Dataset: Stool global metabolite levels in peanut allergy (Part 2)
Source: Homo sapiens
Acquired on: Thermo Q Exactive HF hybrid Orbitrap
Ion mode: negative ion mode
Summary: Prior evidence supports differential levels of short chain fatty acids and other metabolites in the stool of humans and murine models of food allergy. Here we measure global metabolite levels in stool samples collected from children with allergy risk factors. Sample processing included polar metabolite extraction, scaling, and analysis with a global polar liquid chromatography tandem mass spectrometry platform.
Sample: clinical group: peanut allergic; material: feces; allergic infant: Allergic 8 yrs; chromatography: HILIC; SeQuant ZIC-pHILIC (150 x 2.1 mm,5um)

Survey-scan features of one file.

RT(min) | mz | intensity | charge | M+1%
14.28 | 229.0350 | 5.5e4 | 1 | 13
14.31 | 209.0299 | 1.2e5 | 1 | 6
14.33 | 111.0191 | 6.2e4 | - | -
14.33 | 154.0139 | 5.6e4 | - | -
14.38 | 156.9426 | 5.8e4 | - | -
14.38 | 89.0086 | 4.2e4 | - | -
14.40 | 115.0756 | 1.1e5 | - | -
14.42 | 245.0664 | 1.1e5 | 1 | 10
14.42 | 188.9389 | 6.9e4 | - | -
14.42 | 122.0240 | 4.5e4 | - | -
14.44 | 168.9807 | 2.5e5 | - | -
14.44 | 122.9668 | 8.3e4 | - | -
14.44 | 91.0389 | 7.1e4 | - | -
14.46 | 236.0231 | 4.6e4 | - | -
14.48 | 154.0139 | 2.3e5 | 1 | 4
14.48 | 111.0192 | 7.5e4 | - | -
14.48 | 90.0267 | 6.2e4 | - | -
14.48 | 244.0460 | 4.5e4 | - | -
14.51 | 187.0244 | 2.6e5 | 1 | 3
14.51 | 224.0197 | 1.5e5 | 1 | 7
14.51 | 172.9575 | 5.7e4 | - | -
14.51 | 74.9926 | 4.4e4 | - | -
14.59 | 189.0876 | 6.6e4 | - | -
14.61 | 89.0019 | 9.1e4 | - | -
14.63 | 275.0885 | 1.0e5 | 1 | 11
14.63 | 288.1313 | 5.1e4 | 1 | 11
14.63 | 117.0184 | 4.7e4 | - | -
14.66 | 89.0020 | 2.1e5 | - | -
14.68 | 88.9717 | 2.7e5 | - | -
14.70 | 262.9531 | 4.9e4 | - | -
14.70 | 156.9425 | 4.2e4 | - | -
14.72 | 203.0193 | 2.6e5 | 1 | 6
14.72 | 186.9644 | 1.4e5 | - | -
14.72 | 246.0617 | 1.2e5 | 1 | 11
14.72 | 150.9618 | 8.6e4 | - | -
14.72 | 150.9876 | 8.3e4 | - | -
14.74 | 210.9718 | 1.3e5 | - | -
14.74 | 220.9391 | 1.2e5 | - | -
14.74 | 129.0549 | 5.4e4 | - | -
14.74 | 144.9451 | 4.8e4 | - | -
14.76 | 178.9826 | 7.7e4 | - | -
14.76 | 150.9879 | 6.5e4 | - | -
14.76 | 133.0136 | 4.6e4 | - | -
14.78 | 172.9698 | 4.6e4 | - | -
14.80 | 114.0552 | 6.1e4 | - | -
14.85 | 297.0648 | 4.8e4 | - | -
14.87 | 208.9370 | 8.6e4 | - | -
14.87 | 288.9493 | 8.2e4 | - | -
14.87 | 231.0506 | 4.6e4 | - | -
14.89 | 182.9963 | 1.3e5 | - | -
14.89 | 111.0191 | 6.1e4 | - | -
14.91 | 96.9758 | 1.4e5 | - | -
14.91 | 117.0184 | 5.4e4 | - | -
14.93 | 194.8776 | 7.1e4 | - | -
14.93 | 91.0389 | 6.6e4 | - | -
14.93 | 171.1384 | 6.2e4 | - | -
14.93 | 129.0551 | 4.9e4 | - | -
14.93 | 102.0550 | 4.9e4 | - | -
14.93 | 218.9048 | 4.3e4 | - | -
14.95 | 180.9418 | 6.9e4 | - | -
14.95 | 314.8768 | 6.8e4 | - | -
14.95 | 152.9171 | 4.2e4 | - | -
14.97 | 196.9311 | 9.4e4 | - | -
14.97 | 195.9263 | 7.5e4 | - | -
14.99 | 115.0756 | 9.6e4 | - | -
14.99 | 336.8586 | 8.3e4 | - | -
14.99 | 238.8912 | 7.2e4 | - | -
14.99 | 97.9584 | 5.8e4 | - | -
14.99 | 165.0401 | 4.1e4 | - | -
15.01 | 96.9417 | 2.2e5 | - | -
15.01 | 88.9716 | 7.5e4 | - | -
15.01 | 194.9751 | 6.2e4 | - | -
15.01 | 89.0381 | 5.2e4 | - | -
15.01 | 122.0238 | 4.2e4 | - | -
15.03 | 96.9759 | 1.7e5 | - | -
15.03 | 194.9358 | 1.1e5 | - | -
15.03 | 174.9370 | 8.8e4 | - | -
15.03 | 117.0184 | 5.1e4 | - | -
15.03 | 93.0003 | 4.2e4 | - | -
15.05 | 168.9630 | 1.7e5 | - | -
15.05 | 287.0080 | 4.2e4 | - | -
15.08 | 158.9339 | 1.2e5 | - | -
15.08 | 101.0234 | 7.1e4 | - | -
15.08 | 262.0566 | 4.4e4 | - | -
15.10 | 173.0087 | 1.1e5 | - | -
15.10 | 201.0399 | 6.6e4 | - | -
15.10 | 224.9057 | 5.3e4 | - | -
15.10 | 232.0458 | 5.3e4 | - | -
15.12 | 93.0002 | 4.3e4 | - | -
15.14 | 114.0553 | 5.8e4 | - | -
15.14 | 133.0136 | 5.6e4 | - | -
15.16 | 129.0549 | 5.2e4 | - | -
15.16 | 115.0393 | 4.2e4 | - | -
15.18 | 122.9668 | 5.4e4 | - | -
15.20 | 239.0557 | 1.2e5 | - | -
15.20 | 166.0538 | 8.4e4 | - | -
15.20 | 74.0236 | 4.7e4 | - | -
15.24 | 111.0191 | 7.3e4 | - | -
15.24 | 101.0234 | 6.4e4 | - | -
15.24 | 89.0080 | 5.7e4 | - | -
